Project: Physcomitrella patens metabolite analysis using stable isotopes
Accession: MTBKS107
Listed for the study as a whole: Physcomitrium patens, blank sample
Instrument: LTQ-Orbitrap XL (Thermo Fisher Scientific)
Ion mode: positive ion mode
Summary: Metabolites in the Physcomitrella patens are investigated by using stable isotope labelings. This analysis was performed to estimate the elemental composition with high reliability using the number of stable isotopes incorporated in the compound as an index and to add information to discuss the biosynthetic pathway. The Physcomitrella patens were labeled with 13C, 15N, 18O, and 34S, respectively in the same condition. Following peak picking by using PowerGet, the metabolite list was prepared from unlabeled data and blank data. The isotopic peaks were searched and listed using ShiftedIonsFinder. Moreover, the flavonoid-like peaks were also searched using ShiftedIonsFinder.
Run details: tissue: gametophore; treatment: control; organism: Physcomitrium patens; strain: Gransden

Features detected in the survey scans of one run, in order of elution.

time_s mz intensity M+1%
328 133.049 1.5e4 -
330 106.049 1.1e5 -
330 499.003 8.3e4 -
330 123.079 6.9e4 -
330 134.559 6.5e4 -
330 155.570 4.9e4 -
330 265.132 4.8e4 -
330 265.136 3.8e4 -
330 265.087 3.8e4 -
330 461.046 2.8e4 -
330 265.067 2.7e4 -
330 112.022 2.2e4 -
330 230.635 2.2e4 -
330 222.091 2.2e4 -
330 265.052 1.9e4 -
330 533.116 1.7e4 -
330 564.180 1.5e4 -
330 240.108 1.4e4 -
332 525.142 1.3e5 -
332 623.109 1.1e5 -
332 278.063 1.1e5 -
332 160.576 1.1e5 -
332 299.117 1.0e5 9
332 225.016 8.0e4 -
332 521.067 4.6e4 -
332 435.149 4.1e4 -
332 373.029 3.9e4 -
332 137.573 3.2e4 -
332 133.053 3.2e4 -
332 133.052 3.1e4 -
332 283.122 3.0e4 -
332 241.059 2.1e4 -
332 559.022 1.6e4 -
332 224.076 1.4e4 -
332 265.613 1.4e4 -
333 133.558 1.3e5 -
333 336.069 1.2e5 -
333 320.145 1.1e5 15
333 144.006 7.9e4 -
333 463.132 5.9e4 -
333 566.090 4.4e4 -
333 502.003 4.2e4 -
333 179.982 4.1e4 -
333 355.983 2.8e4 -
333 265.146 2.4e4 -
333 298.097 1.9e4 -
333 163.071 1.9e4 -
333 127.039 1.4e4 -
335 569.089 1.1e5 -
335 247.069 1.0e5 -
335 141.959 8.7e4 -
335 166.576 7.6e4 -
335 626.109 6.8e4 -
335 345.036 5.7e4 -
335 399.144 5.4e4 -
335 265.122 5.1e4 -
335 539.080 4.7e4 -
335 199.988 2.1e4 -
335 339.025 2.1e4 -
335 476.092 1.7e4 -
335 133.072 1.6e4 -
335 359.954 1.6e4 -
335 265.013 1.5e4 -
337 133.063 1.3e5 -
337 332.145 1.3e5 -
337 133.064 1.1e5 -
337 423.101 1.1e5 -
337 143.063 8.5e4 -
337 596.100 8.2e4 -
337 309.060 8.0e4 -
337 467.127 7.9e4 -
337 260.053 7.1e4 -
337 171.017 6.8e4 -
337 382.074 6.8e4 -
337 448.166 6.8e4 -
337 268.102 5.8e4 -
337 159.025 5.8e4 -
337 133.066 5.6e4 -
337 363.080 4.7e4 -
337 528.132 4.3e4 -
337 279.987 4.3e4 -
337 133.067 3.7e4 -
337 624.198 3.1e4 -
337 277.139 2.9e4 -
337 133.070 2.8e4 -
337 156.077 2.8e4 -
337 244.030 1.4e4 -
337 155.143 1.3e4 -
339 286.113 1.2e5 -
339 285.119 1.0e5 -
339 150.076 7.9e4 -
339 216.063 6.8e4 -
339 273.037 4.9e4 -
339 219.026 3.1e4 -
339 181.071 3.1e4 -
339 291.047 3.0e4 -
339 259.021 2.5e4 -
340 391.182 1.4e5 -
340 196.095 1.0e5 -
340 359.014 9.4e4 -
